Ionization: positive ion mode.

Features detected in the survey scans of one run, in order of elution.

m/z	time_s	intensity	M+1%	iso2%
518.462	966	9.5e1	-	-
659.533	966	8.3e1	-	-
504.455	966	7.9e1	-	-
473.373	966	7.7e1	-	-
363.281	966	7.1e1	-	-
644.613	966	6.3e1	-	-
429.320	966	6.0e1	-	-
654.604	966	5.8e1	-	-
644.503	966	5.4e1	-	-
419.335	966	4.9e1	-	-
521.481	966	1.1e2	-	-
426.398	966	1.1e2	-	-
441.361	966	1.1e2	-	-
598.518	966	9.7e1	-	-
616.594	966	7.6e1	-	-
433.355	966	6.7e1	-	-
716.568	966	5.1e1	-	-
336.303	966	4.3e1	-	-
707.513	966	4.2e1	-	-
688.690	966	4.1e1	-	-
341.277	966	3.7e1	-	-
795.557	966	3.5e1	-	-
536.170	966	3.4e1	-	-
506.467	967	1.0e2	-	-
526.539	967	7.5e1	-	-
637.629	967	6.9e1	-	-
453.418	967	6.9e1	-	-
448.382	967	6.9e1	-	-
483.470	967	5.7e1	-	-
397.343	967	5.6e1	-	-
688.661	967	5.0e1	-	-
384.352	967	3.7e1	-	-
556.584	967	3.6e1	-	-
406.347	967	3.3e1	-	-
636.635	967	9.4e1	-	-
511.506	967	7.3e1	-	-
449.387	967	7.0e1	-	-
377.301	967	7.0e1	-	-
583.495	967	6.7e1	-	-
273.170	967	6.7e1	-	-
